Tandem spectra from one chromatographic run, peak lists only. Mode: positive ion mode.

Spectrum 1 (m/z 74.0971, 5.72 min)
# M/Z	Intensity
56.050	30
57.034	11
57.071	5
74.097	100

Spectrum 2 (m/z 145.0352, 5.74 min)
# M/Z	Intensity
60.987	3
62.930	18
78.998	5
97.008	12
99.044	6
103.956	6
104.009	4
121.966	43
122.019	100
140.030	5
145.035	18

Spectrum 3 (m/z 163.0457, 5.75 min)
# M/Z	Intensity
80.931	8
80.946	12
84.960	7
98.956	5
105.034	3
116.966	23
121.957	14
122.019	7
138.034	7
139.982	46
140.030	100
163.046	63

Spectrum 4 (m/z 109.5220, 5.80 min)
# M/Z	Intensity
65.993	2
71.941	3
72.938	4
74.998	7
77.999	13
86.007	3
87.004	100
89.009	3
90.948	2
96.010	12
98.014	13

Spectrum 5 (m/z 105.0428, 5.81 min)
# M/Z	Intensity
71.071	22
79.055	22
91.981	8
95.049	22
103.055	11
105.045	100

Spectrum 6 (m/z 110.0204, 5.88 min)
# M/Z	Intensity
71.941	2
72.938	3
74.998	3
77.999	14
82.066	2
87.004	100
90.948	2
96.010	10
98.014	6
110.020	6

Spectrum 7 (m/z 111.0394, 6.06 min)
# M/Z	Intensity
78.999	5
88.005	100
97.010	55
100.012	2
106.015	3

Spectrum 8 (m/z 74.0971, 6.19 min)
# M/Z	Intensity
56.050	23
57.034	10
57.071	5
70.879	1
74.097	100

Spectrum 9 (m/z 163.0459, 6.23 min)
# M/Z	Intensity
80.931	7
80.946	12
84.960	6
89.060	3
98.941	3
98.956	4
116.966	19
121.957	13
122.019	8
138.034	8
139.982	38
140.030	100
163.046	62

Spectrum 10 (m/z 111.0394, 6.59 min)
# M/Z	Intensity
79.000	4
88.005	100
97.010	55
100.012	2
106.015	3

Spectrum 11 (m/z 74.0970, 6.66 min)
# M/Z	Intensity
56.050	23
57.034	11
57.071	4
74.097	100

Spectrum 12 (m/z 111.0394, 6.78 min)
# M/Z	Intensity
78.999	4
88.005	100
97.010	58
98.962	2
100.012	2
106.015	3

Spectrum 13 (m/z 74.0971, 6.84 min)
# M/Z	Intensity
56.050	19
57.034	8
57.071	3
70.261	2
74.097	100

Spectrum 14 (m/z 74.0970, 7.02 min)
# M/Z	Intensity
56.050	18
57.034	8
57.071	3
70.386	1
74.097	100

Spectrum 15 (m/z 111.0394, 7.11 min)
# M/Z	Intensity
57.935	2
78.999	4
88.005	100
97.010	57
100.012	3
106.015	3

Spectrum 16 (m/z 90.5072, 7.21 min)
# M/Z	Intensity
65.039	31
72.081	100

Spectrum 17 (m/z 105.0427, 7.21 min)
# M/Z	Intensity
60.082	28
61.085	36
95.049	23
105.045	100

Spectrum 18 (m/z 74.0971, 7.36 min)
# M/Z	Intensity
56.050	16
57.034	7
57.045	1
57.071	3
70.237	2
74.097	100

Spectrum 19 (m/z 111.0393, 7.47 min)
# M/Z	Intensity
69.906	3
78.999	5
88.005	100
97.010	54
100.011	4
106.015	3

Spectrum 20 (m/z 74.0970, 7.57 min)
# M/Z	Intensity
56.050	14
57.034	5
57.071	3
74.097	100

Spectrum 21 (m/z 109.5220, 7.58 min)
# M/Z	Intensity
67.055	3
69.045	4
71.941	5
72.938	3
74.998	8
77.999	11
82.066	2
87.004	100
89.009	3
90.948	3
93.045	2
96.010	10
98.014	25

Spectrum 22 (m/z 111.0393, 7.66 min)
# M/Z	Intensity
57.935	3
78.999	6
88.005	100
97.010	54
100.011	3
106.015	2

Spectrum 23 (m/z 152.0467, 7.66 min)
# M/Z	Intensity
69.994	3
78.999	8
88.005	100
97.010	41
100.015	7
111.020	95
115.964	33
116.972	4
120.026	5
133.975	14
138.980	8
139.988	2

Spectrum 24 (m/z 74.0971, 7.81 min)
# M/Z	Intensity
56.050	15
57.034	7
57.071	2
69.522	3
74.097	100

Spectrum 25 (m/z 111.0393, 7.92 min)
# M/Z	Intensity
78.999	4
88.005	100
97.010	53
100.011	2

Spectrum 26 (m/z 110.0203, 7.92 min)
# M/Z	Intensity
69.045	7
71.941	3
72.938	3
74.998	5
77.999	12
82.066	3
87.004	100
90.948	3
96.010	12
98.014	9
99.014	4
110.020	10

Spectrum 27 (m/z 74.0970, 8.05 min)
# M/Z	Intensity
56.050	15
57.034	6
57.045	1
57.071	3
74.097	100

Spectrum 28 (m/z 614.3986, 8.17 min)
# M/Z	Intensity
55.935	32
70.958	2
71.930	7
72.938	17
90.948	14
91.055	2
104.107	4
113.964	7
113.977	8
131.987	2
151.977	7
165.971	11
183.982	7
213.037	3
227.052	12
229.067	6
255.067	2
263.072	2
275.072	13
277.088	9
278.095	6
289.088	7
318.114	4
330.127	2
332.143	9
334.158	100
335.166	5
375.185	30

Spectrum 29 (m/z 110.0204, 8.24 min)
# M/Z	Intensity
69.045	6
72.938	4
74.998	5
77.999	12
87.004	100
96.010	12
98.014	9
99.014	3
110.020	11

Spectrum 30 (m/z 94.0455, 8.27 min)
# M/Z	Intensity
53.040	5
62.025	4
71.030	100
80.035	21
94.046	30

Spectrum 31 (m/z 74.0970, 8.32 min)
# M/Z	Intensity
56.050	10
57.034	5
57.045	1
57.071	2
74.097	100

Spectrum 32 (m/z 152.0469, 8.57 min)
# M/Z	Intensity
78.999	7
88.005	87
97.010	40
100.015	8
110.072	3
111.020	100
115.964	31
116.972	5
120.026	5
133.975	13
138.980	8
139.988	3

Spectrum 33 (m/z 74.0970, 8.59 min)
# M/Z	Intensity
56.050	12
57.034	5
57.071	3
74.097	100

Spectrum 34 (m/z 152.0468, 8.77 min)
# M/Z	Intensity
78.999	7
88.005	86
97.010	39
100.015	5
110.072	2
111.020	100
115.964	31
116.972	5
120.026	4
133.975	13
138.980	7
139.988	2

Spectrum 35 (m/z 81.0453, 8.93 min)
# M/Z	Intensity
53.039	5
54.035	99
79.055	27
81.045	100

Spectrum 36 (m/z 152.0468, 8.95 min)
# M/Z	Intensity
78.999	7
88.005	80
97.010	35
100.015	7
110.072	3
111.020	100
115.964	29
116.972	4
120.026	4
133.975	12
138.980	7
139.988	2

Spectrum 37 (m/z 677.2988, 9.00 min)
# M/Z	Intensity
69.978	19
86.097	19
125.000	16
181.026	5
184.073	69
185.077	22
186.078	5
409.175	87
417.340	3
471.130	4
621.234	11
677.295	100

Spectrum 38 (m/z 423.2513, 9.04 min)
# M/Z	Intensity
57.936	12
116.972	51
116.985	44
131.000	39
139.988	11
140.000	14
140.985	14
143.000	31
145.016	22
157.016	17
158.995	17
167.036	14
170.995	14
173.010	22
174.990	68
177.006	11
185.010	13
189.006	56
198.006	19
199.027	7
203.021	17
212.021	14
341.198	58
359.208	100
377.220	33
382.225	53
400.235	25
423.249	17

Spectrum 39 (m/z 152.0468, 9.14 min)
# M/Z	Intensity
78.999	7
88.005	81
97.010	35
100.015	6
110.072	4
111.020	100
115.964	30
116.972	5
120.026	4
124.087	2
133.975	13
138.980	6
139.988	3

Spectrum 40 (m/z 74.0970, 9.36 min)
# M/Z	Intensity
56.050	10
57.034	2
57.045	1
57.071	2
58.066	1
74.097	100

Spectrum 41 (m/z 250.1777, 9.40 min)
# M/Z	Intensity
250.140	13
250.178	100
250.218	4
250.252	13

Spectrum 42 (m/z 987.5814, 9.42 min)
# M/Z	Intensity
203.143	3
219.174	23
513.246	3
791.432	100
987.576	21

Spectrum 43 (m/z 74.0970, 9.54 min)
# M/Z	Intensity
56.050	11
57.034	1
57.071	2
58.066	1
59.074	1
74.097	100

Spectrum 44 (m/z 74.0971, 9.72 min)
# M/Z	Intensity
56.050	11
57.034	1
57.071	2
58.066	1
74.097	100

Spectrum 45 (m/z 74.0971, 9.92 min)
# M/Z	Intensity
56.050	15
57.034	1
57.071	1
59.074	1
74.097	100

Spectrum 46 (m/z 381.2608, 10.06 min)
# M/Z	Intensity
113.960	1
171.062	26
173.079	2
340.357	24
358.082	2
381.261	100

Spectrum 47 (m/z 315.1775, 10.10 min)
# M/Z	Intensity
116.090	3
168.042	3
315.176	100

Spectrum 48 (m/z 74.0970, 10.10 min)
# M/Z	Intensity
56.050	15
57.034	2
57.071	1
58.066	1
74.097	100

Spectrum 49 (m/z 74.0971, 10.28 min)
# M/Z	Intensity
56.050	15
57.034	1
57.071	1
58.066	1
74.097	100

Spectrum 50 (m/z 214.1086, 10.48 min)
# M/Z	Intensity
54.035	4
55.055	3
57.071	17
67.055	5
69.070	4
71.086	9
81.070	4
83.086	4
85.065	3
88.076	3
91.029	13
95.061	3
95.086	20
97.064	3
102.092	9
109.101	4
110.072	3
122.071	11
132.056	27
134.072	3
146.071	14
161.132	5
172.098	3
173.082	39
174.090	11
187.098	13
197.082	3
214.108	100

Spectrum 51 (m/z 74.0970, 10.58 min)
# M/Z	Intensity
56.050	17
57.034	2
57.071	1
58.066	1
59.074	1
74.097	100

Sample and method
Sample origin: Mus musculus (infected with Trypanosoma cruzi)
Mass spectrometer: Q Exactive
Preparation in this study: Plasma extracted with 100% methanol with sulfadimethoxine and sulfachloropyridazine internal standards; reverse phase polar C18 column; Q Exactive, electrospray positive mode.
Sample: treatment: carnitine; health: acute Chagas disease; method: polar C18, positive mode, Q Exactive; material: blood plasma; latitude and longitude as deposited: 35.19 N, 97.44 W; extract: methanol (100%)
Project: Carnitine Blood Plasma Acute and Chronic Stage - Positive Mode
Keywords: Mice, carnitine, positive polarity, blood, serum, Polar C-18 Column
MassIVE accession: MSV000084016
